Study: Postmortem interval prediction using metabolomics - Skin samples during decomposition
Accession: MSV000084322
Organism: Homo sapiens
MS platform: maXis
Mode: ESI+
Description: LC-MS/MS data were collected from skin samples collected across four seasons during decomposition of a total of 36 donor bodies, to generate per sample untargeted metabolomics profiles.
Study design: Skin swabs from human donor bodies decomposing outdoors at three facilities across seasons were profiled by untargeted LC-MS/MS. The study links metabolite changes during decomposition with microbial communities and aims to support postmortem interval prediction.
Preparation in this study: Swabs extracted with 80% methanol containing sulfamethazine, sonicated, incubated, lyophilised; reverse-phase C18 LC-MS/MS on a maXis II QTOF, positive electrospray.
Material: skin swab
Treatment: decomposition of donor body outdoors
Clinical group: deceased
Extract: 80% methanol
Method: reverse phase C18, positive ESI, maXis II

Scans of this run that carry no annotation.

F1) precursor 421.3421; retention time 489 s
m/z (Th)|Relative
311.1115|999
243.2035|713
179.1722|621
175.1567|614
269.2093|599
164.1557|556
243.2197|556
239.1794|500
199.0095|442
227.1701|428
253.1902|421
151.0677|414
153.0596|414
162.1414|407
172.1130|407
244.1720|407
225.1388|393
283.2436|393

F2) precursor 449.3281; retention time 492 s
m/z (Th)|Relative
411.3069|999
447.3019|942
447.2661|908
289.2556|749
319.1698|670
242.1063|648
395.2532|648
325.1871|568
305.2187|556
446.2924|545
434.3474|523
433.3444|500
446.3832|500
211.1474|454
221.1476|295
431.3087|273
415.3448|261
262.8312|125

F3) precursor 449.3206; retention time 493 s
m/z (Th)|Relative
449.3183|999
447.3666|316
447.2780|243
447.3238|137
196.1810|134
191.0526|131
235.1972|129
434.4481|129
411.3729|126
339.2852|124
394.3499|121
275.1945|119
446.2022|119
328.9837|116
434.3647|116
344.3475|111
447.4031|111
175.1004|106

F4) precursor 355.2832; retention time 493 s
m/z (Th)|Relative
331.2994|999
353.2849|257
247.2541|200
96.0885|193
332.2562|193
219.2081|187
139.1475|171
199.1107|165
230.1401|159
353.2197|159
332.2874|155
349.3078|155
153.1325|149
350.3142|140
315.2534|127
100.0641|108
313.2677|98
285.2561|95

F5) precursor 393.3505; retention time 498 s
m/z (Th)|Relative
139.1449|999
107.0819|986
253.1938|944
192.0896|819
149.0386|791
149.1236|763
163.1392|736
296.2411|736
159.1087|722
351.3004|722
150.0191|694
327.3006|680
105.0690|666
193.1861|666
295.2286|652
309.2633|652
337.0639|624
391.2477|610

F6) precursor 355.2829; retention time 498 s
m/z (Th)|Relative
355.2834|999
257.1816|262
332.2850|231
265.1999|204
117.0871|185
211.1635|182
241.0957|170
97.0963|166
353.2146|148
306.2080|142
163.0594|139
251.2352|117
282.2328|114
327.1803|108

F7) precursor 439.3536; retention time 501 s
m/z (Th)|Relative
439.3515|999
422.3611|340
421.3358|322
437.3101|265
437.3423|233
229.1536|225
194.1272|176
121.1064|164
231.1668|164
187.1474|160
233.1495|158
147.1117|154
259.2081|148
423.3569|146
121.0829|140
321.2212|138
327.1814|136
109.0958|134

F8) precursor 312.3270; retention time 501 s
m/z (Th)|Relative
125.1292|999
95.0867|936
149.0639|872
150.1378|796
143.0670|784
153.0756|658
109.0995|632
93.0698|619
277.1562|607
310.2928|607
169.1220|582
293.2164|582
178.1661|544
209.1308|531
168.1325|518
157.1291|493
163.1607|455
219.2120|455

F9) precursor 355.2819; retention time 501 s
m/z (Th)|Relative
355.2832|999
111.0876|130
264.1542|118
319.1546|118
311.2731|108
227.2262|104
251.2376|101
125.0851|99
331.3066|96
353.2825|94
353.3130|91
195.0921|89
331.2572|67
310.1740|55
247.2334|48
222.0479|39
257.2074|29

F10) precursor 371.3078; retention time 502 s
m/z (Th)|Relative
129.0572|999
147.0656|967
241.1841|360
111.0475|250
259.1893|221
223.1666|180
148.0358|138
101.0603|127
267.2657|115
130.0606|112
148.0611|112
130.0473|110
241.1237|110
241.1531|108
331.2338|106
369.3093|100
225.1648|91
358.1632|89

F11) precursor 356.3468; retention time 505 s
m/z (Th)|Relative
97.1034|999
111.1132|611
205.1299|416
299.0634|324
354.3294|259
332.2964|213

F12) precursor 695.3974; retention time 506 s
m/z (Th)|Relative
695.3953|999
593.3055|161
267.1235|123
437.1997|117
233.1672|110
595.3460|108
317.1328|98
345.1135|96
247.1360|91
201.1686|90
494.1898|88
306.2606|86
519.3868|86
285.1781|83
264.2405|79
663.5321|79
118.0928|76
335.1772|76

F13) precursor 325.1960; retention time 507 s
m/z (Th)|Relative
325.1954|999
171.1117|86
184.0968|65
109.0614|64
111.1181|63
323.2055|57
323.3392|57
125.1336|43
291.1662|41
211.0599|36
269.1235|35

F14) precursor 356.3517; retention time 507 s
m/z (Th)|Relative
261.2703|999
289.1240|969
321.2910|602
320.3335|411

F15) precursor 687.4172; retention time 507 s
m/z (Th)|Relative
315.0327|999
297.0222|920
249.0028|572
267.0148|549
295.0146|549
225.0357|452
427.1581|420
613.3543|418
614.3608|378
313.0157|318
223.0219|313
481.2025|306
221.0088|243
483.2242|239
685.4674|228
428.1753|206
557.2952|192
251.0249|191

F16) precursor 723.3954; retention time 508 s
m/z (Th)|Relative
723.3954|999
667.3234|112
537.1950|97
611.2429|64
465.2093|63
721.4384|61
443.0949|49
721.3988|48
521.2709|44
593.2621|41
443.0340|36
421.2193|35
499.1265|35
186.1264|31
168.1027|29
500.1144|29
247.0661|28
721.3502|27

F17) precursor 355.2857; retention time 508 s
m/z (Th)|Relative
189.1554|999
312.3373|817
153.1306|742
177.1238|742
179.1449|711
308.3019|696
321.2450|666
185.1556|651
283.2174|651
81.0698|605
353.2506|560
312.2995|545

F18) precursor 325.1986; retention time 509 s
m/z (Th)|Relative
325.1944|999
256.2702|122
172.1916|113
289.1819|107
269.1259|97
323.2234|85
104.9954|51
270.1320|39
270.2689|36

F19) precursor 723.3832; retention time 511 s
m/z (Th)|Relative
723.3863|999
443.0808|117
667.3368|113
611.2639|103
721.3759|96
465.2046|89
719.4227|88
321.1489|84
721.5039|79
181.0746|69
199.1571|68
136.1005|67
612.2800|66
165.0859|64
466.2323|63
687.5186|63
319.1636|62
410.1668|62

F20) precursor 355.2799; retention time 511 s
m/z (Th)|Relative
355.2849|999
83.0812|150
217.0739|142
331.8950|92
284.2225|89
312.3286|71
239.1995|42
257.2468|29

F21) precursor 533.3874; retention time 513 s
m/z (Th)|Relative
533.3846|999
531.3919|87
151.1036|68
193.1182|63
242.0702|58
112.1202|52
365.0955|43
369.2271|41
531.2983|40
530.4214|39
531.3331|37
381.2208|35
531.2784|35
499.4029|33
325.1726|30
467.2551|30
517.3136|23
433.2502|22

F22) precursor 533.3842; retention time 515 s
m/z (Th)|Relative
531.3839|999
236.1317|387
233.1154|328
349.3041|295
251.1024|290
276.1638|279
332.2335|279
184.1061|263
517.4451|247
451.3004|242
210.1479|215
333.1641|193
175.0868|150
529.6893|134
531.1895|134

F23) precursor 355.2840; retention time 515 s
m/z (Th)|Relative
353.3159|999
353.2493|641
196.1121|543
111.0999|532
317.2512|445
331.3043|434
165.0706|380
199.1333|293
351.7913|206

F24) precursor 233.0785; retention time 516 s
m/z (Th)|Relative
231.2126|999

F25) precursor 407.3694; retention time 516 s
m/z (Th)|Relative
407.3658|999
405.3302|295
163.1562|238
299.2746|216
191.1725|211
204.1780|174
93.0719|169
245.2192|169
95.0891|161
109.1000|154
389.2755|154
201.1548|141
231.2116|126
405.3720|126
187.1488|124
215.1792|121
149.1311|117
189.1634|107

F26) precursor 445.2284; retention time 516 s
m/z (Th)|Relative
445.2339|999
443.3373|296
389.1690|192
343.1587|167
165.0888|158
388.3744|147
443.2954|145
391.2514|136
426.3802|124
267.1602|115
316.0902|115
275.2407|108
427.3309|106
431.0974|104
359.0272|99
234.0789|95
343.1275|93
372.2520|93

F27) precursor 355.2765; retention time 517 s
m/z (Th)|Relative
353.2913|999
161.1287|637
353.1905|550
279.2300|512
163.0839|399
131.0857|237

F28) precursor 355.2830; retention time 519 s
m/z (Th)|Relative
355.2795|999
353.3026|131
339.2286|103
185.1328|81
279.1782|79
295.2928|79
125.1340|73
111.1136|71
353.2004|69
281.1451|52
269.1946|51
296.3093|45
335.2928|44
335.2073|43
335.3331|31
353.3369|29
334.3580|27
353.2590|27

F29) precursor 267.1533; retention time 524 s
m/z (Th)|Relative
267.1539|999
249.1992|153
209.0791|129
220.1470|127
196.0939|113
249.1375|111
151.1151|100

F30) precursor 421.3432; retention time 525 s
m/z (Th)|Relative
180.9861|999
217.1616|503
311.1259|484
419.3232|393
367.1830|381
161.0979|374
419.3111|374
189.0949|358
218.1497|338
293.1115|338
173.1361|326
217.1927|326
191.1741|303
127.1442|287
275.1618|279
198.9867|271
265.2041|244
281.1854|244

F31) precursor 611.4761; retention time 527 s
m/z (Th)|Relative
423.3599|999
424.3618|273
295.1941|198
423.3091|141
133.0844|130
281.2430|123
609.4594|123
425.3668|121
205.2027|117
355.0722|117
425.3126|110
291.1684|104
337.0765|102
371.1099|101
245.2108|99
107.0835|96
594.5257|96
171.1190|94

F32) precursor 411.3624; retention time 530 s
m/z (Th)|Relative
411.3567|999
161.1005|219
409.3227|186
228.0558|182
93.0667|131
163.1172|129
391.3779|127
108.0767|124
213.1616|124
121.1037|117
275.2919|115
137.1324|108
409.2684|108
241.2174|106
329.3046|104
355.3431|101
175.1432|92
98.1053|87

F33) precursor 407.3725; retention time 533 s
m/z (Th)|Relative
407.3711|999
405.3293|334
203.1808|318
109.1036|283
213.1776|251
174.1350|229
189.1586|216
217.1920|210
307.1906|185
219.1983|175
367.3716|169
269.1749|162
307.3012|156
107.0408|153
203.1520|146
269.2296|140
350.7948|137
244.2111|121

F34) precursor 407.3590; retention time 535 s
m/z (Th)|Relative
203.1796|999
121.1070|481
95.0830|336
340.2626|292
183.2025|281
365.3218|250
297.2353|244
195.1138|233
270.2220|233
133.1048|230
93.0663|223
126.1163|223
241.1848|220
337.0963|216
111.1180|213
391.3340|206
218.2035|199
203.1522|185

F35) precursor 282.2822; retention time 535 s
m/z (Th)|Relative
282.2834|999
149.1174|422
139.1096|326
140.1165|296
128.0930|246
170.1541|231
97.0975|221
266.2462|211
246.2284|55

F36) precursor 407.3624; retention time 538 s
m/z (Th)|Relative
407.3585|999
203.1667|408
405.2959|219
95.0867|217
161.1267|206
121.0839|204
191.1788|204
147.1158|199
372.3527|183
109.0981|173
162.1322|155
219.2093|155
177.1468|150
125.1294|145
171.1068|137
405.3446|132
219.1666|129
185.1235|126

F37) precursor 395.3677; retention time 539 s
m/z (Th)|Relative
395.3676|999
133.0898|233
163.1451|190
161.1339|153
255.1987|153
159.1212|139
95.0498|132
107.0905|132
269.2430|129
359.2109|113
241.2029|111
97.0997|107
256.2094|104
114.1343|102
147.1203|102
378.3173|102
203.1585|99
334.3177|99

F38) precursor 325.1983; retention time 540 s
m/z (Th)|Relative
325.1958|999
323.1944|94
233.1205|83
291.1691|81
209.1493|69
323.2803|66
265.1245|57
290.1737|54

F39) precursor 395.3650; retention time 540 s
m/z (Th)|Relative
395.3665|999
393.3301|316
187.1412|285
119.0806|247
195.0941|200
297.2603|178
201.1684|165
256.1280|165
337.1123|162
155.0777|154
337.0842|151
269.1786|145
121.0983|143
195.1207|143
377.3364|143
329.3145|140
147.1193|137
177.1580|137

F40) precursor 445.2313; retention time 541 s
m/z (Th)|Relative
443.3420|999
445.2263|984
443.3022|527
443.3928|391
287.0963|361
315.1061|346
443.2680|341
97.0992|316
141.1691|296
129.0609|286
123.0831|271
389.1747|271
371.0807|236
425.4107|236
259.0153|221
151.0981|216
116.0750|206
237.1644|206

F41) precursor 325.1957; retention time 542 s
m/z (Th)|Relative
325.1954|999
99.0489|164
211.0741|127
225.0756|118
211.0506|110
305.2088|103
136.9992|99
143.0985|91
323.1827|86
309.2234|78
296.2299|76
323.2694|74
284.2833|70
147.0350|61

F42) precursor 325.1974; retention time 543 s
m/z (Th)|Relative
116.0161|999
137.0845|746
292.1524|706
309.2143|480
323.1886|426
230.1903|173

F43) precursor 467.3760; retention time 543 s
m/z (Th)|Relative
467.3810|999
465.3847|263
192.1643|234
465.4084|220
284.1815|216
327.1428|206
405.3542|191
179.1227|155
429.3729|144
275.2671|133
438.3943|130
447.4201|126
464.2752|123
196.0309|112
447.4585|90
422.9187|65
207.1166|47
423.6926|47

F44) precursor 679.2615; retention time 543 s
m/z (Th)|Relative
365.1384|999
337.1012|407
366.1402|204
663.4490|134
338.0988|108
365.0138|106
677.5030|100
337.0422|99
338.0458|99
245.2334|82
440.1390|75
279.1570|73
676.4713|73
140.0861|71
664.4274|70
99.0769|69
663.4089|69
339.1182|67

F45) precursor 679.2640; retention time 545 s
m/z (Th)|Relative
365.1383|999
337.1044|404
366.1432|333
337.0704|119
338.1082|107
495.2689|78
677.5003|66
677.5635|64
367.1410|56
175.1328|54
122.0948|53
440.1997|46
485.3466|44
645.4077|44
221.1569|43
379.2611|43
340.0901|42
261.1224|41

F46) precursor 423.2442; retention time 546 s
m/z (Th)|Relative
180.9863|999
423.2495|640
311.1280|554
293.1115|468
237.0518|411
198.9957|382
157.1142|352
312.0889|284
107.0832|247
162.1404|243
123.0742|240
294.1128|236
130.0910|228
133.0477|221
182.9947|210
227.1376|206
235.2053|202
311.0372|195

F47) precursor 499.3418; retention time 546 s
m/z (Th)|Relative
499.3390|999
495.6786|113
235.0831|102
125.0998|89
163.0815|83
169.1872|81
365.1396|75
185.1388|72
245.1074|72
497.2818|66
439.3572|56
216.1112|52
262.0966|50
215.0644|45
375.2276|42
496.5027|28
496.4224|22

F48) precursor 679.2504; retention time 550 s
m/z (Th)|Relative
365.1328|999
337.1044|712
366.1337|185
367.1466|122
366.1072|109
338.1021|85
677.4938|82
335.2746|55
359.2168|52
115.9658|46
199.1737|45
169.1127|44
164.0685|42
217.0601|41
227.1756|41
337.0601|40
677.5731|40
268.1311|40

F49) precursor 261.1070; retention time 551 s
m/z (Th)|Relative
261.1101|999
175.1024|38

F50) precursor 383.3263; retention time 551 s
m/z (Th)|Relative
383.3281|999
338.3253|164
363.2350|131
107.0732|129
163.1416|125
133.0987|120
109.1002|118
97.0988|113
247.2408|103
366.2890|99
199.1190|97
145.1014|94
247.2191|92
261.2627|92
381.1398|90
381.1884|90
381.3323|81
231.1803|80

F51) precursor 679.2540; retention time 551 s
m/z (Th)|Relative
365.1381|999
337.1089|320
338.0855|172
366.1310|126
283.1726|91
338.1179|85
677.5078|83
171.1163|66
337.0714|61
149.0435|56
227.1277|51
258.1934|51
343.2392|48
133.0849|47
237.1146|46
109.1019|46
677.4435|46
455.2420|45

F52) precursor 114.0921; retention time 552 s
m/z (Th)|Relative
114.0940|999
85.7177|52

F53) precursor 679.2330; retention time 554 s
m/z (Th)|Relative
365.1341|999
337.1101|504
366.1407|193
677.4932|124
365.0515|100
337.0638|87
677.4075|81
172.9684|77
228.1928|71
367.1411|67
338.1118|63
333.1091|62
340.0834|60
582.4536|58
645.4473|57
255.0612|56
377.1310|56
399.2014|56

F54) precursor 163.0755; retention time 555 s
m/z (Th)|Relative
163.0753|999
105.0361|306

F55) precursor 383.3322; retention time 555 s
m/z (Th)|Relative
383.3271|999
175.1481|143
381.3369|139
155.1544|78
211.1425|78
274.2668|59
381.1550|39

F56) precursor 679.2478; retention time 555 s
m/z (Th)|Relative
365.1358|999
366.1394|356
337.0999|249
365.0793|157
338.1094|101
105.0639|45
264.2427|45
677.5188|44
597.9547|44
291.2215|43
255.2086|42
337.0244|39
369.2631|38
664.4405|37
407.3194|37
471.2794|37
163.0722|34
366.0870|34

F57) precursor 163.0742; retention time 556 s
m/z (Th)|Relative
163.0730|999
105.0271|516

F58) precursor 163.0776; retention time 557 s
m/z (Th)|Relative
163.0761|999
105.0353|223
106.0269|118
147.1138|32

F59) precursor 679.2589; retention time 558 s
m/z (Th)|Relative
365.1382|999
337.1086|619
366.1389|177
338.1084|111
677.4706|63
365.0571|58
251.0917|53
367.1447|53
161.0400|49
195.1363|42
117.0914|40
267.0773|40
239.1607|37
411.2773|37
677.6114|37
397.2201|32
147.1143|31
307.2653|31

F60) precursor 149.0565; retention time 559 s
m/z (Th)|Relative
149.0560|999
123.9578|121
80.9459|77

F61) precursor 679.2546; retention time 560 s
m/z (Th)|Relative
365.1338|999
337.1046|525
366.1372|242
677.5280|133
365.0615|86
176.1373|70
338.1041|46
365.2630|45
278.2226|44
243.1037|39
299.2040|39
663.4703|39
676.5194|38
159.0886|36
264.1690|35
265.0761|35
255.2364|34
340.0459|34

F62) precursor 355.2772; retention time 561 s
m/z (Th)|Relative
355.2789|999
146.0645|108
179.1128|95
311.1715|53
338.2972|31

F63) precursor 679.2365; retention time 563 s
m/z (Th)|Relative
365.1348|999
337.1049|343
366.1460|216
338.1111|175
366.1248|127
677.5321|90
337.0410|78
293.1384|49
663.5188|47
227.1415|43
365.2168|39
230.1075|38
143.1196|35
202.1536|34
227.2380|31
331.2201|31
335.1789|31
677.4574|31

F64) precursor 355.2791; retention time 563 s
m/z (Th)|Relative
355.2769|999
123.1159|210
167.0803|166

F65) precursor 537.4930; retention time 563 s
m/z (Th)|Relative
282.2743|999
537.5002|919
283.2771|260
281.3040|235
282.1883|205
299.3154|200
299.2968|189
281.2578|161
520.4612|156
520.5301|150
535.4382|145
97.0932|140
181.1456|140
263.1976|140
115.0578|134
521.4451|134
294.1382|107
111.0809|104

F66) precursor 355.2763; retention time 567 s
m/z (Th)|Relative
355.2758|999
112.0783|229
196.0402|164
293.1321|142
353.3519|142
255.0998|118
295.0065|118
255.1553|108

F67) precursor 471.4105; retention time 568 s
m/z (Th)|Relative
135.0340|999
113.1290|248
135.0175|248
134.9936|190
201.1410|159
469.3333|149
247.1564|125
136.0238|123
259.1239|113
271.1981|108
469.1934|108
117.0070|90
247.1162|90
309.2605|87
453.3351|82
341.3402|38
132.1052|33

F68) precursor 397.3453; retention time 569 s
m/z (Th)|Relative
395.3695|999
143.0883|866
182.2034|460
159.1099|437
203.1680|421
197.1333|414
200.1552|414
338.1197|367
171.1177|351
379.3375|343
311.2786|328
337.0881|312
242.2048|304
145.1061|273
163.1507|250
213.1569|218
339.1664|187

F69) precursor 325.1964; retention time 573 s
m/z (Th)|Relative
325.1916|999
193.0581|194
225.0902|185
147.1216|151
155.0974|148
219.0379|94
261.9026|74
323.0878|46

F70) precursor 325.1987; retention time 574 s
m/z (Th)|Relative
325.1948|999
211.0744|195
289.1844|145
284.9643|121
137.1312|106
323.2136|89
265.0560|82
205.1262|71
323.1877|69

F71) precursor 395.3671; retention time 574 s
m/z (Th)|Relative
395.3635|999
147.1142|458
123.1176|362
337.1052|271
285.2019|267
379.4023|267
171.1114|259
131.0901|223
199.1505|219
149.1302|215
378.3095|207
137.1228|195
377.3370|191
157.0557|179
255.2052|179
233.1965|175
199.1153|147
321.2299|147

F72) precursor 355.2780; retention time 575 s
m/z (Th)|Relative
355.2794|999
223.2123|210
222.0593|142
343.2570|137
353.2325|126
160.9591|103
337.2564|41

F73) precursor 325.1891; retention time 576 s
m/z (Th)|Relative
325.1912|999
138.0642|315
277.9124|280
309.2219|200
323.2000|115

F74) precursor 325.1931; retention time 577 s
m/z (Th)|Relative
325.1970|999
261.8614|280
173.1321|214
224.1311|193
243.1418|181
323.2016|132
